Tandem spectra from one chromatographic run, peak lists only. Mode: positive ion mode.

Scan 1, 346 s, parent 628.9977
129.9700 ... 8
199.8037 ... 8
206.0235 ... 8
222.0195 ... 52
223.0204 ... 12
260.1854 ... 9
294.0657 ... 9
323.2146 ... 7
332.1481 ... 10
350.0883 ... 15
373.7017 ... 8
394.0829 ... 100
395.0880 ... 41
396.0836 ... 32
397.0846 ... 12
410.0819 ... 17
412.0771 ... 12
479.0938 ... 10
492.7094 ... 8
513.2966 ... 8
524.0603 ... 8
549.1196 ... 16
593.1107 ... 55
594.1195 ... 13
595.1090 ... 27
596.1149 ... 11
597.1085 ... 9
627.1406 ... 7

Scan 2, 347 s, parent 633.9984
151.9766 ... 5
222.0168 ... 21
224.0149 ... 9
304.0348 ... 5
335.1797 ... 5
350.1531 ... 5
352.0941 ... 7
354.1002 ... 5
365.2674 ... 5
383.1394 ... 6
394.0840 ... 24
396.0826 ... 22
397.0842 ... 7
410.0820 ... 15
412.0786 ... 10
525.0747 ... 6
549.1402 ... 11
551.1336 ... 7
593.1193 ... 8
594.1161 ... 7
595.1109 ... 36
595.2426 ... 5
596.1183 ... 7
597.1101 ... 13
616.2977 ... 6
630.0851 ... 9
631.0869 ... 100
632.0896 ... 41

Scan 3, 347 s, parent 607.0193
136.0223 ... 9
138.0340 ... 12
140.0496 ... 9
166.0331 ... 45
182.0279 ... 66
183.0275 ... 13
184.0433 ... 100
185.0410 ... 12
186.0388 ... 11
200.0362 ... 43
201.0412 ... 16
218.0089 ... 9
277.1001 ... 11
317.2178 ... 10
323.1680 ... 9
339.1874 ... 11
359.4261 ... 10
410.0759 ... 9
411.1006 ... 11
424.0746 ... 49
425.0797 ... 13
426.0640 ... 12
428.0774 ... 11
460.2694 ... 9
482.1562 ... 9
492.0203 ... 12
571.1281 ... 10
589.1066 ... 10

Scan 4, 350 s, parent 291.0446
95.0825 ... 7
137.1315 ... 9
158.1202 ... 8
160.1341 ... 28
161.1006 ... 6
165.1289 ... 7
179.0746 ... 7
179.1145 ... 6
179.1428 ... 11
183.0833 ... 7
187.0846 ... 8
197.1165 ... 11
207.1038 ... 8
211.0747 ... 6
235.1006 ... 30
253.1074 ... 22
254.1132 ... 7
255.1120 ... 100
256.1278 ... 15
257.1067 ... 45
259.1526 ... 7
265.8912 ... 7
270.1133 ... 7
271.0765 ... 11
271.1220 ... 17
273.2133 ... 16
289.0822 ... 19
289.1335 ... 10

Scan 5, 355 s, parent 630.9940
117.0672 ... 13
145.1108 ... 15
173.0965 ... 15
175.1078 ... 16
270.8990 ... 14
278.8334 ... 13
291.1790 ... 15
340.0391 ... 13
350.1022 ... 15
360.8904 ... 13
371.1633 ... 13
394.0834 ... 36
396.0828 ... 23
412.0886 ... 15
451.7072 ... 13
470.2536 ... 18
494.0134 ... 16
494.5177 ... 16
496.8482 ... 13
555.8759 ... 15
569.8694 ... 16
593.1182 ... 30
594.1265 ... 17
595.1218 ... 27
596.1184 ... 18
599.3767 ... 14
629.0931 ... 100
629.4340 ... 14

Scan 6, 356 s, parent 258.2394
61.0905 ... 13
87.0274 ... 13
111.0845 ... 14
112.0177 ... 12
122.0585 ... 22
123.1165 ... 13
133.1036 ... 16
137.0934 ... 12
143.9887 ... 16
144.1368 ... 13
151.1118 ... 17
152.0772 ... 12
155.0784 ... 15
158.0590 ... 12
165.1239 ... 14
181.1204 ... 12
182.9865 ... 14
189.1631 ... 12
193.0323 ... 13
199.1123 ... 13
201.0997 ... 14
213.0600 ... 13
213.1355 ... 17
219.1014 ... 24
220.2094 ... 15
255.0907 ... 15
256.2653 ... 39
256.3008 ... 100

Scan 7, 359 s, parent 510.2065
140.0684 ... 43
208.0906 ... 44
210.0766 ... 38
211.0791 ... 45
222.0738 ... 98
223.0795 ... 33
225.0936 ... 29
228.9676 ... 25
235.0795 ... 31
236.0955 ... 25
237.0995 ... 24
266.1011 ... 56
288.9452 ... 24
292.1158 ... 46
294.1302 ... 28
306.1302 ... 24
346.1663 ... 33
370.2395 ... 26
373.2475 ... 26
401.2101 ... 36
441.2356 ... 31
452.2609 ... 25
489.0494 ... 35
492.2750 ... 50
493.2774 ... 35
507.2999 ... 37
507.8063 ... 48
508.2577 ... 100

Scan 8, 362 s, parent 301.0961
102.0979 ... 58
117.0326 ... 57
122.0936 ... 69
139.8848 ... 68
155.9320 ... 72
159.0863 ... 54
175.1550 ... 64
177.0723 ... 61
180.9837 ... 61
213.1033 ... 54
230.9775 ... 68
234.9046 ... 68
239.0401 ... 69
243.1248 ... 60
245.0812 ... 69
247.0627 ... 65
253.0415 ... 57
259.0052 ... 75
259.2775 ... 56
261.9987 ... 60
273.0878 ... 76
281.0540 ... 99
285.1053 ... 60
297.1104 ... 56
299.1136 ... 61
299.1559 ... 58
299.3013 ... 100
299.3614 ... 76

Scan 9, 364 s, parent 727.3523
243.1218 ... 63
258.0902 ... 71
267.0835 ... 75
270.9742 ... 71
299.1721 ... 65
329.2059 ... 67
337.1973 ... 73
355.1756 ... 63
365.1873 ... 70
390.8905 ... 70
403.7379 ... 76
410.3705 ... 71
414.1565 ... 75
417.1222 ... 63
417.1873 ... 73
419.1894 ... 68
437.1501 ... 71
498.9571 ... 87
527.2949 ... 67
528.8497 ... 65
592.8463 ... 81
648.8171 ... 67
674.4142 ... 79
681.2479 ... 81
694.0537 ... 70
723.2197 ... 73
725.2426 ... 81
725.3834 ... 100

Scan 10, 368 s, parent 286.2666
67.8995 ... 24
111.1203 ... 27
124.1207 ... 25
133.8555 ... 32
144.1039 ... 23
170.9538 ... 23
174.9816 ... 26
193.9792 ... 25
202.0322 ... 23
214.9349 ... 27
216.2059 ... 23
217.1227 ... 26
220.9305 ... 38
228.1046 ... 24
231.8558 ... 24
243.0539 ... 24
244.9282 ... 24
247.0287 ... 25
249.0690 ... 20
260.0957 ... 22
271.0728 ... 24
271.1220 ... 23
284.1489 ... 35
284.1724 ... 22
284.2973 ... 97
284.3289 ... 100

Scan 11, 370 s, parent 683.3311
135.0544 ... 81
158.9636 ... 76
240.9611 ... 79
248.1277 ... 81
259.1017 ... 62
261.1205 ... 75
310.2077 ... 66
347.0176 ... 65
351.1745 ... 63
380.2782 ... 71
397.2313 ... 100
419.2307 ... 63
425.1637 ... 81
429.1614 ... 62
434.2264 ... 66
441.1917 ... 63
478.2887 ... 78
522.8041 ... 79
547.2322 ... 76
551.7879 ... 75
556.0593 ... 71
572.1334 ... 63
574.6827 ... 63
584.9178 ... 75
639.4240 ... 63
663.7701 ... 71
680.4803 ... 81
681.2731 ... 90

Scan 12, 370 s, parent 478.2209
146.1099 ... 60
164.1104 ... 54
189.1565 ... 51
209.1108 ... 48
222.0772 ... 46
233.1150 ... 54
253.1273 ... 43
262.1082 ... 85
276.1221 ... 71
297.0766 ... 45
311.2320 ... 45
355.1985 ... 48
363.1220 ... 49
377.1375 ... 58
382.9475 ... 52
396.2938 ... 100
396.3433 ... 50
397.2908 ... 42
398.9386 ... 61
410.1750 ... 58
417.1065 ... 55
433.1986 ... 55
434.8860 ... 52
456.2273 ... 50
462.2760 ... 32

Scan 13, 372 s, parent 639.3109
155.0659 ... 46
156.0736 ... 38
156.9524 ... 42
171.0664 ... 43
200.1046 ... 50
287.1417 ... 40
298.8795 ... 38
301.1337 ... 38
316.1375 ... 37
331.2344 ... 45
352.1254 ... 42
362.8484 ... 49
371.1705 ... 42
375.1955 ... 44
391.1973 ... 36
404.0377 ... 43
421.2942 ... 37
495.0129 ... 41
513.2645 ... 51
524.0688 ... 36
525.3406 ... 56
553.3155 ... 50
554.3035 ... 100
559.1174 ... 42
567.3017 ... 36
603.9937 ... 41
634.5460 ... 43

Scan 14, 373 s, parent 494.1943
116.0616 ... 84
158.9633 ... 79
179.1837 ... 80
193.0930 ... 64
217.1340 ... 79
220.9362 ... 67
221.8986 ... 74
223.0799 ... 67
225.1415 ... 75
288.1238 ... 80
288.9190 ... 64
299.0137 ... 71
308.8628 ... 61
325.3214 ... 72
331.8287 ... 74
379.2654 ... 67
406.1725 ... 75
408.9808 ... 79
419.1770 ... 66
427.1348 ... 64
433.2476 ... 64
434.2725 ... 75
442.1889 ... 72
475.0988 ... 82
476.3097 ... 61
489.8728 ... 66
490.8158 ... 69
492.2697 ... 100

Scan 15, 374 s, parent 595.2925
107.0466 ... 50
131.0588 ... 66
147.0781 ... 59
155.0724 ... 74
163.0767 ... 48
178.9254 ... 48
183.0186 ... 73
186.0788 ... 50
233.0629 ... 60
265.1550 ... 48
271.1608 ... 57
287.1518 ... 49
288.9215 ... 55
295.1207 ... 49
308.9362 ... 54
374.9449 ... 73
403.2260 ... 66
473.0882 ... 50
478.3058 ... 50
482.3525 ... 72
489.8066 ... 55
509.2817 ... 100
534.3184 ... 55
560.8502 ... 49
560.9304 ... 51
567.2352 ... 54
592.3276 ... 95
593.3117 ... 77

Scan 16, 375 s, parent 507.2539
109.0613 ... 49
127.0349 ... 54
147.1168 ... 70
158.0813 ... 54
171.0575 ... 55
194.0842 ... 50
221.1018 ... 60
222.0794 ... 100
224.1005 ... 51
226.9545 ... 53
235.1394 ... 54
246.0969 ... 100
255.9334 ... 48
280.1805 ... 68
290.8595 ... 51
315.8969 ... 79
327.2336 ... 46
340.1781 ... 48
357.0454 ... 46
365.7501 ... 48
369.2140 ... 51
412.2709 ... 49
437.1622 ... 55
451.1654 ... 48
451.2922 ... 61
471.3498 ... 50
496.6967 ... 48
504.2917 ... 56

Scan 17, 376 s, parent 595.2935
94.9466 ... 61
109.1008 ... 67
141.0498 ... 70
151.1067 ... 55
155.0707 ... 53
161.1307 ... 68
185.0729 ... 68
186.0922 ... 67
199.0867 ... 100
243.1246 ... 70
245.0522 ... 58
288.9213 ... 59
296.1025 ... 63
321.1602 ... 59
333.8870 ... 54
447.2048 ... 79
461.2384 ... 55
465.1701 ... 59
479.6899 ... 76
509.4033 ... 75
530.2824 ... 64
552.1793 ... 55
567.3108 ... 64
583.5406 ... 63
592.3732 ... 75
592.4435 ... 75
593.1897 ... 61
593.3232 ... 63

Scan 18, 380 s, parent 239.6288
111.1180 ... 54
114.0614 ... 49
147.1167 ... 36
150.9527 ... 46
154.1133 ... 41
157.0870 ... 42
169.0826 ... 51
188.0984 ... 65
190.1070 ... 60
194.9445 ... 38
195.1057 ... 41
197.0217 ... 50
198.1472 ... 36
204.1171 ... 100
207.0578 ... 48
210.1158 ... 41
211.1353 ... 50
218.1377 ... 72
218.1633 ... 54
223.1244 ... 44
225.1436 ... 97
226.1465 ... 61
236.1230 ... 37
237.0964 ... 40
238.0933 ... 36

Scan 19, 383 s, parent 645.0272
118.0423 ... 7
158.9683 ... 8
179.1038 ... 6
184.0376 ... 8
220.0398 ... 18
226.9540 ... 10
247.1314 ... 7
287.0439 ... 6
302.0737 ... 7
349.0320 ... 18
372.1316 ... 11
373.0668 ... 7
408.0982 ... 100
409.1032 ... 23
410.1010 ... 15
411.0994 ... 14
413.1080 ... 7
449.9320 ... 7
458.8613 ... 7
506.0719 ... 8
527.6602 ... 6
537.0849 ... 9
539.0852 ... 13
573.0638 ... 10
609.1435 ... 30
611.1515 ... 23
632.2571 ... 7
643.1018 ... 8

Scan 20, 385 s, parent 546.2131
120.9902 ... 40
123.0808 ... 31
131.0521 ... 36
156.9451 ... 32
163.0717 ... 43
223.1782 ... 40
224.9058 ... 33
226.9667 ... 42
235.1300 ... 31
238.1181 ... 39
239.2033 ... 35
245.1491 ... 31
360.1584 ... 55
398.1872 ... 35
414.1525 ... 45
434.8689 ... 31
478.3083 ... 34
479.2962 ... 33
494.1812 ... 34
496.2823 ... 32
498.2418 ... 31
498.2862 ... 31
502.9613 ... 31
510.2847 ... 61
528.2795 ... 100
529.2856 ... 50
530.2772 ... 34
543.1563 ... 31

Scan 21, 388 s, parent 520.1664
111.0823 ... 52
123.0829 ... 46
168.1033 ... 50
174.1451 ... 45
226.9503 ... 68
244.8841 ... 48
253.2282 ... 46
261.1650 ... 50
276.1235 ... 100
290.9342 ... 51
303.1953 ... 45
304.0622 ... 64
308.9711 ... 43
357.2448 ... 45
399.1843 ... 43
407.4850 ... 62
434.7855 ... 48
435.8651 ... 46
451.4925 ... 52
480.4899 ... 50
489.4940 ... 44
498.2325 ... 43
501.3511 ... 48
507.4965 ... 46
510.0236 ... 46
511.0083 ... 44
512.0074 ... 45
517.3220 ... 83

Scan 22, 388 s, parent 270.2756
113.1346 ... 83
149.0686 ... 88
149.1318 ... 100
163.0614 ... 77
169.0127 ... 69
174.0926 ... 83
177.0855 ... 90
203.0145 ... 98
205.1922 ... 73
222.0586 ... 79
223.2098 ... 77
228.2274 ... 67
231.1438 ... 88
234.9289 ... 77
256.0767 ... 85

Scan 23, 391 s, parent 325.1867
108.0703 ... 49
163.0768 ... 49
171.0759 ... 51
176.0597 ... 69
179.0853 ... 61
183.0268 ... 54
183.1022 ... 48
196.1720 ... 51
197.1990 ... 59
222.9999 ... 66
223.1336 ... 52
231.0956 ... 54
235.8970 ... 52
237.9370 ... 64
238.1918 ... 53
249.1024 ... 60
250.1912 ... 52
254.2777 ... 52
277.0916 ... 65
277.1877 ... 55
285.0819 ... 52
285.2780 ... 52
286.3013 ... 100
288.1579 ... 48
289.0808 ... 73
307.2599 ... 51
322.2315 ... 63
323.1000 ... 54

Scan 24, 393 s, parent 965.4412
150.0593 ... 3
158.9609 ... 4
167.0782 ... 2
195.0893 ... 5
217.0961 ... 2
236.0956 ... 3
237.0906 ... 3
250.1069 ... 6
264.1162 ... 3
276.1205 ... 45
277.1241 ... 5
280.1282 ... 2
292.1153 ... 7
304.1910 ... 2
311.1469 ... 3
312.1207 ... 3
448.2963 ... 2
476.2765 ... 11
477.2712 ... 5
492.2717 ... 6
493.2767 ... 6
494.1372 ... 2
494.2880 ... 100
494.4281 ... 3
495.2889 ... 25
496.2975 ... 9
497.3153 ... 3
963.5778 ... 6

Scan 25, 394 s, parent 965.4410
140.0709 ... 2
166.0868 ... 2
195.0851 ... 3
208.0935 ... 4
232.0950 ... 3
236.0854 ... 3
250.1125 ... 3
251.1143 ... 2
276.1203 ... 48
277.1248 ... 11
292.1139 ... 4
311.1512 ... 4
346.1970 ... 2
349.2112 ... 2
350.2201 ... 3
434.2640 ... 3
462.2565 ... 4
476.2722 ... 15
477.2844 ... 4
478.2822 ... 2
492.2727 ... 13
494.1902 ... 2
494.2864 ... 100
495.2908 ... 32
496.2922 ... 7
498.3618 ... 2
638.3516 ... 2
963.5746 ... 2

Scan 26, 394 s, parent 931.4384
99.0842 ... 12
195.0900 ... 12
217.1049 ... 11
218.1177 ... 11
223.7791 ... 9
226.9514 ... 11
247.1192 ... 12
248.1275 ... 10
276.1208 ... 100
277.1233 ... 27
278.1227 ... 20
304.1493 ... 10
349.2079 ... 9
360.2190 ... 11
377.2802 ... 17
386.2198 ... 10
448.2783 ... 11
461.2914 ... 13
463.2030 ... 11
463.2562 ... 21
476.2727 ... 14
478.2896 ... 17
494.2834 ... 21
505.3072 ... 9
543.3126 ... 16
603.2756 ... 12
704.4867 ... 11
750.4984 ... 11

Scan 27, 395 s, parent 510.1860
140.0803 ... 8
210.0815 ... 7
212.1605 ... 7
248.0837 ... 14
256.2617 ... 8
266.0786 ... 10
267.1065 ... 7
288.9182 ... 12
292.0951 ... 100
293.0961 ... 12
294.0827 ... 10
295.1451 ... 7
323.1360 ... 8
329.1520 ... 8
350.7753 ... 7
365.2104 ... 12
380.2314 ... 10
381.6530 ... 7
442.9445 ... 8
450.2396 ... 8
456.9159 ... 8
492.2573 ... 11
492.3120 ... 8
498.3708 ... 11
507.3241 ... 51
507.4523 ... 9
508.2481 ... 13
508.3225 ... 12

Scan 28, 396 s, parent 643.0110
110.1072 ... 32
236.0378 ... 40
238.0752 ... 34
276.1219 ... 30
319.2237 ... 29
335.1360 ... 32
392.3321 ... 32
394.0822 ... 70
397.1041 ... 29
408.0996 ... 58
424.9113 ... 37
485.5884 ... 36
492.1663 ... 30
507.1296 ... 30
543.2292 ... 37
550.2601 ... 30
560.3375 ... 32
562.2368 ... 29
563.1581 ... 39
607.1308 ... 64
609.1457 ... 38
639.2713 ... 100
639.3949 ... 33
640.2883 ... 40
641.2836 ... 42
641.3197 ... 54
641.4109 ... 43
641.4432 ... 81

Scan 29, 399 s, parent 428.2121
116.9079 ... 41
124.0386 ... 42
159.0538 ... 42
180.9463 ... 46
186.9650 ... 41
191.0660 ... 41
193.0406 ... 49
199.0964 ... 38
216.1003 ... 39
226.9535 ... 68
228.0984 ... 51
247.1035 ... 37
249.1881 ... 41
302.1432 ... 42
304.8820 ... 44
319.2201 ... 50
333.8221 ... 49
340.1868 ... 100
341.2474 ... 36
359.2037 ... 40
366.2721 ... 42
371.2207 ... 46
373.1172 ... 46
379.0099 ... 37
385.1715 ... 39
396.1885 ... 42
426.2487 ... 41
426.4363 ... 53

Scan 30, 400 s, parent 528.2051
99.0446 ... 69
108.0455 ... 86
129.9972 ... 69
141.0216 ... 59
149.0663 ... 63
155.0759 ... 100
194.0261 ... 78
205.1553 ... 72
208.9408 ... 64
209.1105 ... 73
222.1863 ... 61
242.9295 ... 58
284.1486 ... 80
290.1441 ... 75
424.4290 ... 55
426.6910 ... 55
438.1492 ... 64
450.5320 ... 61
462.2996 ... 64
465.3167 ... 55
474.8215 ... 70
478.1140 ... 78
478.1750 ... 78
525.2743 ... 64
525.3455 ... 83
525.4185 ... 67
526.1687 ... 58
526.2399 ... 63

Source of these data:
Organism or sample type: Cyanobacteria
MS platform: maXis
Preparation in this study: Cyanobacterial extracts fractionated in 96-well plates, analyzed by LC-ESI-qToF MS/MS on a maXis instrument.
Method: LC-ESI-qToF MS/MS, maXis
Study: Cyanobacteria
MassIVE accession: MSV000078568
